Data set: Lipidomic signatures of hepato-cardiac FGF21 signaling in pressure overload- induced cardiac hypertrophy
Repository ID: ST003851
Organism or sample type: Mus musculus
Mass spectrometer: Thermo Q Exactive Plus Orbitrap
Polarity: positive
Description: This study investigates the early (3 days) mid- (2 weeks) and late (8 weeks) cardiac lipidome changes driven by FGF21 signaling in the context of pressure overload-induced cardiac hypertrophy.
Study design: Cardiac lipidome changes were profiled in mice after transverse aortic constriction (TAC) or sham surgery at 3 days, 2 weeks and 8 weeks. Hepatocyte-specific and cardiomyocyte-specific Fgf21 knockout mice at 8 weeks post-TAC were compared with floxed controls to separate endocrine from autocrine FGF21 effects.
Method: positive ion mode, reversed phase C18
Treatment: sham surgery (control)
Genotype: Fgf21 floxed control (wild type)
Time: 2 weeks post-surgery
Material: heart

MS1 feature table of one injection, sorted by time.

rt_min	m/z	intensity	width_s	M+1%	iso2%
14.79	416.2142	1.5e5	21	-	-
14.79	446.2746	1.5e5	54	-	-
14.82	882.7111	1.3e6	6	-	-
14.82	275.2766	2.2e5	44	-	-
14.82	804.7081	2.1e5	12	-	-
14.82	179.1064	1.6e5	67	-	-
14.82	267.1586	1.3e5	65	-	-
14.85	650.5101	1.1e6	6	-	-
14.85	864.7643	4.1e5	16	44	-
14.85	890.7792	4.0e5	16	63	-
14.85	665.5130	3.9e5	10	50	-
14.85	881.4717	2.3e5	16	-	-
14.85	916.7952	1.9e5	44	62	-
14.85	782.5687	1.6e5	35	-	-
14.85	227.1274	1.2e5	77	-	-
14.89	664.6592	1.9e6	6	-	-
14.89	814.6906	1.7e6	13	-	-
14.89	673.5183	1.2e6	8	49	-
14.89	914.7223	1.2e6	10	-	-
14.89	762.6601	8.3e5	8	-	-
14.89	838.6912	4.3e5	23	-	-
14.89	807.5724	3.3e5	43	-	-
14.89	856.7380	3.2e5	11	-	-
14.89	932.8269	3.0e5	23	-	-
14.89	682.5397	2.8e5	27	-	-
14.89	862.7486	2.2e5	25	-	-
14.89	960.8573	1.9e5	15	-	-
14.89	986.8730	1.2e5	12	-	-
14.89	330.2636	9.7e4	135	-	-
14.92	864.7067	1.5e6	17	-	-
14.92	1414.9729	1.4e6	6	82	-
14.92	788.6753	7.9e5	21	-	-
14.92	1397.9475	7.2e5	6	-	-
14.92	794.6441	4.4e5	11	-	-
14.92	958.8419	2.7e5	16	-	-
14.92	460.2901	1.2e5	85	-	-
14.92	374.3412	1.2e5	125	-	-
14.92	761.5883	1.1e5	19	-	-
14.96	547.4713	1.2e6	8	37	-
14.96	792.5528	2.7e5	11	-	-
14.96	310.3094	2.6e5	6	-	-
14.96	984.8573	1.2e5	13	-	-
14.96	540.4468	1.1e5	8	-	-
14.99	1471.9564	1.9e6	11	92	-
14.99	617.5119	1.9e6	11	43	-
14.99	1042.7557	1.4e6	15	69	-
14.99	1058.8159	9.8e5	6	85	-
14.99	1084.8322	9.0e5	13	96	-
14.99	833.4717	6.1e5	11	46	-
14.99	369.3504	5.5e5	13	-	-
14.99	1071.8182	5.1e5	21	-	-
14.99	850.4982	3.1e5	11	-	-
14.99	888.7636	3.1e5	15	-	-
14.99	891.7041	2.5e5	8	-	-
14.99	153.0908	1.1e5	135	-	-
14.99	211.1326	8.7e4	148	-	-
15.03	982.7837	1.6e6	8	84	-
15.03	958.7852	1.3e6	11	-	-
15.03	916.7150	1.2e6	13	56	-
15.03	941.7186	1.1e6	8	-	-
15.03	1497.0376	6.0e5	8	-	-
15.03	892.7947	3.8e5	13	57	-
15.03	914.7795	2.8e5	19	-	-
15.03	890.7001	2.7e5	8	-	-
15.03	851.4824	2.6e5	17	-	-
15.03	866.7797	1.8e5	15	-	-
15.03	228.2318	1.5e5	377	-	-
15.06	1499.9901	1.8e6	11	-	-
15.06	738.6597	1.1e6	8	51	-
15.06	865.7101	9.5e5	25	-	-
15.06	634.5392	8.7e5	13	53	-
15.06	999.8181	7.5e5	13	-	-
15.06	712.6438	6.9e5	8	-	-
15.06	874.7249	4.2e5	13	47	-
15.06	918.8110	2.5e5	19	-	-
15.10	587.5030	4.7e5	13	-	-
15.10	754.6484	4.0e5	11	59	-
15.10	675.5346	3.1e5	21	48	-
15.10	928.7382	2.6e5	8	-	-
15.10	502.3732	1.4e5	50	-	-
15.10	787.6032	1.1e5	21	-	-
15.13	1046.8098	1.1e6	19	-	-
15.13	832.7383	8.0e5	6	-	-
15.13	647.4581	2.5e5	21	-	-
15.13	500.3701	1.2e5	25	-	-
15.17	624.5059	1.4e6	13	-	-
15.17	886.7843	1.3e6	6	59	-
15.17	1416.9879	9.7e5	13	-	-
15.17	547.4714	8.5e5	8	-	-
15.17	900.8006	8.1e5	6	-	-
15.17	1399.9625	6.2e5	6	-	-
15.17	909.7715	5.9e5	13	-	-
15.17	872.7690	3.0e5	11	-	-
15.17	515.4233	2.3e5	27	-	-
15.17	549.4869	2.3e5	13	-	-
15.17	828.7069	2.2e5	11	-	-
15.17	802.6893	2.1e5	23	-	-
15.17	546.3994	1.1e5	17	-	-
15.20	959.7831	1.1e6	8	-	-
15.20	930.7538	7.3e5	17	65	-
15.20	904.7379	6.8e5	15	58	-
15.20	882.7542	5.2e5	8	-	-
15.20	867.7060	3.6e5	23	-	-
15.24	884.7697	1.9e6	8	56	-
15.24	854.7226	1.8e6	8	55	-
15.24	1474.9749	1.4e6	11	-	-
15.24	980.7690	1.3e6	6	69	-
15.24	1050.8465	1.3e6	15	-	-
15.24	1009.7961	1.2e6	21	-	-
15.24	926.8166	6.8e5	6	74	-
15.24	339.2883	3.7e5	13	-	-
15.24	1065.8387	3.6e5	19	-	-
15.24	1003.8226	2.4e5	16	-	-
15.24	704.5156	1.4e5	144	-	-
15.24	334.1849	1.2e5	41	-	-
15.27	878.7237	8.8e5	8	-	-
15.27	512.4156	1.5e5	141	-	-
15.31	924.7958	1.4e6	10	-	-
15.31	951.8184	1.2e6	10	-	-
15.31	1020.7725	5.6e5	12	-	-
15.34	868.7198	1.2e6	16	-	-
15.34	1200.8918	4.8e5	8	68	-
15.34	831.7268	4.2e5	16	-	-
15.34	503.3196	2.3e5	237	-	-
15.34	246.2421	1.7e5	23	-	-
15.38	1024.8300	1.9e6	17	67	-
15.38	1064.8625	1.7e6	8	80	-
15.38	708.5267	1.6e6	6	-	-
15.38	1062.2855	1.6e6	6	-	-
15.38	956.7688	1.5e6	8	72	-
15.38	1046.8158	1.1e6	8	71	-
15.38	708.8616	9.8e5	6	-	-
15.38	1484.0364	6.1e5	12	-	-
15.38	615.5342	4.9e5	18	-	-
15.38	1466.0064	3.9e5	18	-	-
15.38	778.5896	2.0e5	51	-	-
15.38	416.2996	1.8e5	27	-	-
15.38	228.1955	1.7e5	350	-	-
15.38	152.0702	1.7e5	31	-	-
15.38	444.2945	1.6e5	23	-	-
15.41	907.7308	1.4e6	8	-	-
15.41	740.6758	1.1e6	12	-	-
15.41	399.2519	1.1e6	6	-	-
15.41	938.7830	4.1e5	21	-	-
15.41	804.7070	3.8e5	14	-	-
15.44	856.7392	2.0e6	12	60	-
15.44	834.7546	1.9e6	6	-	-
15.44	577.5186	1.4e6	10	-	-
15.44	1419.0038	5.4e5	8	78	-
15.44	1401.9780	2.7e5	8	-	-
15.48	962.7921	1.6e6	8	72	-
15.48	1003.8503	1.6e6	21	-	-
15.48	902.8172	1.4e6	6	64	-
15.48	932.7466	7.8e5	10	45	-
15.48	385.2728	3.5e5	12	-	-
15.48	178.1222	1.8e5	25	-	-
15.48	766.5811	1.6e5	20	-	-
15.51	1066.8786	1.8e6	10	91	-
15.51	958.7845	1.2e6	8	74	-
15.51	885.7661	1.1e6	8	-	-
15.51	1080.8942	1.1e6	12	75	-
15.51	975.7381	6.6e5	10	-	-
15.51	502.3156	6.4e5	108	-	-
15.51	422.2740	1.9e5	36	-	-
15.51	424.3624	1.6e5	14	-	-
15.55	1023.8190	1.5e6	16	-	-
15.55	258.2788	2.2e5	249	-	-
15.55	430.2792	1.6e5	18	-	-
15.55	546.3996	1.5e5	20	-	-
15.58	880.7449	1.8e6	6	-	-
15.58	952.8055	1.3e6	12	-	-
15.58	983.8726	1.1e6	8	-	-
15.58	875.7098	9.0e5	8	-	-
15.58	937.7735	7.9e5	6	-	-
15.58	780.7069	2.1e5	10	-	-
15.58	212.2117	1.7e5	16	-	-
15.58	180.1014	1.6e5	12	-	-
15.61	951.7395	1.9e6	8	58	-
15.61	1018.8424	1.7e6	6	-	-
15.61	1030.8514	1.4e6	12	62	-
15.61	446.2739	1.5e5	12	-	-
15.61	222.1484	1.5e5	18	-	-
15.61	408.2947	1.4e5	28	-	-
15.61	176.1278	1.2e5	12	-	-
15.65	1042.8771	1.7e6	16	71	-
15.65	806.7238	1.3e6	10	54	-
15.65	1056.8349	4.5e5	12	100	-
15.65	1229.9267	4.1e5	10	-	-
15.65	977.7552	3.8e5	18	-	-
15.65	444.2946	1.7e5	10	-	-
15.68	1447.0356	1.9e6	10	99	-
15.68	1430.0080	1.5e6	8	82	38
15.68	1457.0266	1.3e6	10	52	-
15.68	1056.8925	1.1e6	16	76	-
15.68	984.8001	1.1e6	8	-	-
15.68	1421.0197	9.2e5	10	82	-
15.68	1403.9941	6.5e5	6	99	-
15.68	1014.8204	3.2e5	14	-	-
15.68	460.3261	1.7e5	56	-	-
15.68	448.3260	1.6e5	16	-	-
15.72	1038.8476	2.0e6	6	74	-
15.72	1066.8785	1.4e6	8	74	-
15.72	1482.0391	1.3e6	8	102	50
15.72	1082.9058	3.5e5	20	-	-
15.72	434.3104	2.3e5	43	-	-
15.72	225.2087	1.8e5	10	-	-
15.72	228.2317	1.7e5	12	-	-
15.72	404.2998	1.2e5	14	-	-
15.75	1006.8517	1.4e6	18	63	-
15.75	928.7187	4.9e5	12	-	-
15.75	931.7741	2.4e5	14	-	-
15.75	390.2841	2.2e5	28	-	-
15.75	807.5727	1.6e5	32	-	-
15.78	934.7605	1.9e6	6	-	-
15.78	1049.8352	9.7e5	8	-	-
15.78	549.4874	6.4e5	6	-	-
15.78	960.7739	4.8e5	6	-	-
15.78	334.1851	1.2e5	16	-	-
15.82	887.7833	1.5e6	8	-	-
15.82	1024.8044	5.4e5	20	60	-
15.82	275.2766	1.8e5	24	-	-
15.82	565.5661	1.8e5	40	-	-
15.85	996.8583	1.9e6	6	81	-
15.85	939.7885	1.4e6	8	-	-
15.85	651.5350	1.2e6	8	-	-
15.85	954.8199	9.0e5	16	53	-
15.85	167.1176	5.2e5	28	-	-
15.85	415.2112	4.6e5	262	-	-
15.85	239.1484	3.6e5	51	-	-
15.85	228.1045	3.6e5	10	-	-
15.85	366.2480	1.9e5	198	-	-
15.85	334.2213	1.8e5	90	-	-
15.85	196.1328	1.8e5	36	-	-
15.88	928.7430	1.7e6	8	-	-
15.88	901.7260	1.3e6	12	74	-
15.88	994.8466	1.2e6	22	-	-
15.88	551.5025	1.2e6	12	-	-
15.88	178.1223	1.6e5	20	-	-
15.88	550.6280	1.3e5	20	-	-
15.91	808.7395	1.7e6	8	66	-
15.91	1004.8622	1.4e6	14	-	-
15.91	979.7709	1.2e6	12	69	-
15.91	782.7238	1.1e6	8	-	-
15.91	956.8044	8.6e5	12	-	-
15.91	1423.0344	5.2e5	18	93	-
15.91	1450.0540	3.4e5	8	-	-
15.91	452.3939	1.7e5	106	-	-
15.91	520.3474	1.6e5	22	-	-
15.95	1476.0692	3.3e5	8	51	-
15.95	1070.9072	2.9e5	20	-	-
15.95	1459.0358	2.7e5	43	-	-
15.95	1084.8655	2.6e5	8	-	-
15.95	476.3217	2.5e5	220	-	-
15.95	450.3065	2.2e5	237	-	-
15.95	474.3419	1.2e5	10	-	-
15.98	887.7707	1.7e6	8	-	-
15.98	1050.8467	1.5e6	6	75	-
15.98	928.8091	1.1e6	14	-	-
15.98	1008.8666	7.9e5	8	65	-
15.98	995.8530	7.1e5	10	-	-
15.98	1000.8047	6.6e5	10	77	-
15.98	778.5904	1.9e5	8	-	-
15.98	1005.7862	1.8e5	14	-	-
15.98	372.2736	1.8e5	23	-	-
15.98	402.2483	1.8e5	211	-	-
16.02	979.8493	1.9e6	16	-	-
16.02	929.7552	1.8e6	12	86	-
16.02	955.7706	1.8e6	8	83	-
16.02	966.8218	1.5e6	14	-	-
16.02	1047.9135	1.4e6	18	-	-
16.02	1022.8739	4.9e5	22	64	-
16.02	464.3220	1.9e5	216	-	-
16.02	436.2898	1.1e5	12	-	-
16.05	932.8056	1.8e6	8	66	-
16.05	839.7895	1.4e6	10	-	-
16.05	561.5234	7.5e5	8	-	-
16.05	963.7913	3.1e5	12	-	-
16.05	420.2952	2.4e5	230	-	-
16.05	766.5811	1.7e5	23	-	-
16.05	227.1752	1.5e5	187	-	-
16.05	488.3212	1.3e5	18	-	-
16.09	932.8374	8.7e5	10	68	-
16.09	1052.8612	4.2e5	23	97	-
16.09	330.3358	3.3e5	53	-	-
16.09	318.3151	2.4e5	234	-	-
16.09	339.2886	2.1e5	10	-	-
16.09	332.2061	2.1e5	49	-	-
16.12	857.7595	1.8e6	6	-	-
16.12	274.2733	1.2e6	115	26	-
16.12	302.3046	4.7e5	24	-	-
16.12	300.1438	4.7e5	10	-	-
16.12	229.2269	4.4e5	10	-	-
16.12	158.1537	3.2e5	10	-	-
16.12	313.2729	3.2e5	30	-	-
16.12	396.3316	3.1e5	229	-	-
16.12	358.3671	2.7e5	26	-	-
16.12	362.2165	2.5e5	95	-	-
16.12	354.2843	2.1e5	49	-	-
16.12	318.1908	2.1e5	208	-	-
16.12	208.1328	2.0e5	24	-	-
16.12	502.3738	2.0e5	185	-	-
16.12	183.1015	1.9e5	182	-	-
16.15	883.7743	1.8e6	12	-	-
16.15	931.7707	1.6e6	16	76	-
16.15	492.3161	2.2e5	47	-	-
16.15	570.4579	1.8e5	182	-	-
16.15	478.3004	1.3e5	25	-	-
16.15	404.2998	1.3e5	27	-	-
16.19	1046.9095	1.8e6	18	-	-
16.19	1002.8213	1.5e6	10	-	-
16.19	1060.9236	1.1e6	22	77	-
16.19	981.7869	7.5e5	10	69	-
16.19	955.7445	7.1e5	16	-	-
16.19	856.7752	4.4e5	12	62	-
16.19	446.2747	1.6e5	169	-	-
16.22	490.3373	2.5e5	222	-	-
16.22	394.2796	1.9e5	218	-	-
16.22	778.5898	1.8e5	48	-	-
16.26	932.8067	1.8e6	6	-	-
16.26	1028.8628	1.7e6	10	73	-
16.26	1048.9250	1.4e6	10	85	-
16.26	957.7870	1.3e6	8	73	-
16.26	983.8024	1.0e6	18	77	-
16.26	1054.8788	5.7e5	12	86	-
16.26	832.7761	4.6e5	8	-	-
16.26	462.3060	2.9e5	203	-	-
16.26	460.2903	1.8e5	209	-	-
16.26	164.1433	1.5e5	106	-	-
16.26	518.3323	1.4e5	169	-	-
16.26	342.2266	1.2e5	8	-	-
16.29	624.6408	1.2e5	10	-	-
16.33	990.8475	1.2e6	10	-	-
16.33	960.8367	7.6e5	12	56	-
16.33	1017.8667	5.2e5	8	-	-
16.33	518.3690	1.4e5	165	-	-
16.36	908.8636	1.8e6	8	61	-
16.36	866.7981	7.0e5	16	-	-
16.36	473.2640	3.8e5	10	-	-
16.36	434.2742	3.1e5	59	-	-
16.36	358.3678	1.7e5	159	-	-
16.36	153.0909	1.7e5	164	-	-
16.36	272.2580	1.3e5	161	-	-
16.39	986.8834	2.0e6	8	60	-
16.39	575.5030	1.9e6	8	29	-
16.39	933.7868	1.6e6	10	78	-
16.39	998.8827	1.5e6	10	-	-
16.39	605.5506	1.1e6	6	-	-
16.39	970.8541	8.9e5	12	61	-
16.39	911.8043	6.8e5	25	-	-
16.39	1012.8972	6.5e5	10	-	-
16.39	474.2849	3.2e5	294	-	-
16.39	290.2681	3.0e5	10	-	-
16.39	376.2325	2.9e5	234	-	-
16.39	195.1223	2.5e5	75	-	-
16.39	390.2482	2.3e5	222	-	-
16.39	346.2219	2.2e5	220	-	-
16.39	420.2585	2.2e5	71	-	-
16.39	179.1065	2.1e5	198	-	-
16.39	272.1850	2.0e5	52	-	-
16.39	246.2421	1.8e5	40	-	-
16.39	195.1379	1.5e5	163	-	-
16.39	422.2750	1.5e5	86	-	-
16.39	807.5729	1.3e5	52	-	-
16.39	334.1847	1.3e5	162	-	-
16.42	1024.9242	1.8e6	12	73	-
16.42	1004.8373	1.3e6	10	-	-
16.42	1038.9406	1.1e6	17	72	-
16.42	959.8010	6.9e5	21	77	-
16.42	1010.8231	3.5e5	12	-	-
16.42	448.2903	2.3e5	232	-	-
16.42	378.2482	2.0e5	207	-	-
16.42	448.3267	1.8e5	170	-	-
16.42	416.2640	1.7e5	197	-	-
16.42	212.2117	1.1e5	12	-	-
16.42	614.4836	1.1e5	23	-	-
16.46	1048.9256	1.7e6	10	-	-
16.46	1062.9406	1.3e6	21	80	-
16.46	1074.9411	4.2e5	35	84	-
16.46	388.2690	3.9e5	203	-	-
16.46	406.2796	3.5e5	220	-	-
16.49	916.8125	1.2e6	13	-	-
16.49	1012.8674	1.1e6	11	-	-
16.49	1056.8948	4.3e5	9	-	-
16.49	332.2072	1.3e5	51	-	-
16.53	537.5241	1.0e6	21	-	-
16.53	1050.9400	7.8e5	17	77	-
16.53	985.8182	3.6e5	11	71	-
16.56	992.8633	1.8e6	8	66	-
16.56	589.5555	1.0e6	6	-	-
16.56	1019.8814	5.5e5	13	-	-
16.56	1020.9305	4.9e5	15	80	-
16.56	540.4474	1.1e5	156	-	-
16.56	478.3376	1.1e5	153	-	-
16.56	182.1903	1.0e5	155	-	-
16.60	936.8098	1.4e6	15	55	-
16.60	962.8250	1.2e6	8	-	-
16.60	1014.8811	3.8e5	13	73	-
16.60	418.2796	3.5e5	223	-	-
16.60	1005.9005	3.5e5	17	-	-
16.60	376.2689	2.1e5	225	-	-
